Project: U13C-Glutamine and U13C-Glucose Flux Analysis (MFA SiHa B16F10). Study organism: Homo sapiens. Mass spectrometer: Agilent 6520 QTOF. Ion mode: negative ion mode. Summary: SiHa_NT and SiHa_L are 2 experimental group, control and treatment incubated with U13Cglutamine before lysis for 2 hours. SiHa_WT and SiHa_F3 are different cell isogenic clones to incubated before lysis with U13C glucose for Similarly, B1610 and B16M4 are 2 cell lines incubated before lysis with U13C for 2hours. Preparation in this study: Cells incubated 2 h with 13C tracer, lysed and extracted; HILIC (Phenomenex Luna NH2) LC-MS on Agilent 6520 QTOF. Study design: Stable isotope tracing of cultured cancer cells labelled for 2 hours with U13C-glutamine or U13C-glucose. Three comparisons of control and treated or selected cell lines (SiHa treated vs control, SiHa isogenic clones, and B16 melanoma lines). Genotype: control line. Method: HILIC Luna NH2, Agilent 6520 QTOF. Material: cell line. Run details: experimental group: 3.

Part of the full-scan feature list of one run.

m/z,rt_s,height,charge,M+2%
444.973,721,2.4e3,-,-
224.021,721,1.6e3,-,-
336.959,722,1.5e3,-,-
418.964,722,1.2e3,-,-
706.840,722,1.2e3,1,-
402.989,722,1.1e3,-,-
320.971,723,1.3e3,-,-
544.911,724,1.8e3,-,-
446.955,724,1.0e3,-,-
211.077,724,1.0e3,-,-
560.969,725,1.1e3,-,-
462.922,726,1.6e3,-,-
384.952,726,1.6e3,-,-
556.933,726,1.0e3,-,-
732.877,726,9.9e2,-,-
291.009,727,1.1e3,-,-
359.943,727,9.8e2,-,-
462.925,728,1.7e3,-,-
386.938,728,1.5e3,-,-
516.949,729,3.0e3,-,-
628.891,729,1.6e3,-,-
152.029,729,1.5e3,-,-
183.005,729,1.4e3,-,-
170.056,729,1.3e3,-,-
165.040,730,2.3e3,-,-
164.978,730,1.4e3,-,-
337.110,731,1.6e3,-,-
478.967,731,1.2e3,-,-
468.941,731,1.2e3,-,-
652.854,731,1.1e3,-,-
336.963,733,1.5e3,-,-
728.817,733,1.0e3,-,-
257.047,734,2.4e3,-,-
221.053,734,1.8e3,-,-
442.134,734,1.1e3,-,-
174.056,734,1.1e3,-,-
384.951,735,1.4e3,-,-
604.918,735,1.2e3,-,-
180.953,735,1.1e3,-,-
443.122,736,1.5e3,-,-
120.034,736,1.0e3,-,-
178.981,737,1.5e3,-,-
556.943,737,1.1e3,-,-
336.908,738,1.6e3,-,-
228.930,739,1.4e3,-,-
614.973,739,1.4e3,-,-
546.897,739,1.3e3,-,-
247.984,739,1.2e3,-,-
652.862,739,1.1e3,-,-
444.970,740,1.7e3,-,-
302.949,740,1.7e3,-,-
314.960,740,1.3e3,-,-
308.098,741,1.4e3,-,-
201.068,741,1.2e3,-,-
176.927,741,9.9e2,-,-
468.939,742,1.2e3,-,-
380.925,743,1.4e3,-,-
211.080,743,1.3e3,-,-
360.989,743,9.9e2,-,-
146.028,744,1.9e3,-,-
304.937,744,1.2e3,-,-
614.980,744,1.2e3,-,-
258.985,745,3.1e3,-,-
474.940,745,1.6e3,-,-
336.958,745,1.5e3,-,-
568.874,745,1.1e3,-,-
262.946,745,1.0e3,-,-
329.987,746,1.8e3,-,-
195.082,747,2.5e3,-,-
458.906,747,1.2e3,-,-
233.925,747,1.0e3,-,-
131.082,748,2.6e3,-,-
201.071,748,1.5e3,-,-
193.053,748,1.4e3,-,-
418.918,748,1.2e3,-,-
222.933,748,1.1e3,-,-
380.932,750,1.3e3,-,-
254.908,750,1.1e3,-,-
227.201,750,9.8e2,-,-
358.889,752,1.6e3,-,-
352.860,752,1.2e3,-,-
392.937,753,2.3e3,-,-
180.954,756,1.6e3,-,-
464.899,756,1.4e3,-,-
358.944,757,3.1e3,-,-
277.093,757,1.5e3,-,-
336.904,758,1.6e3,-,-
386.933,759,1.3e3,-,-
222.929,759,1.2e3,-,-
416.891,761,1.2e3,-,-
238.957,762,1.8e3,-,-
258.924,762,1.1e3,-,-
380.930,762,1.1e3,-,-
310.932,764,3.2e3,-,-
705.991,764,1.8e3,-,-
1041.045,764,1.0e3,-,-
164.975,765,2.3e3,-,-
320.964,765,9.8e2,-,-
358.937,766,2.6e3,-,-
289.065,766,1.4e3,-,-
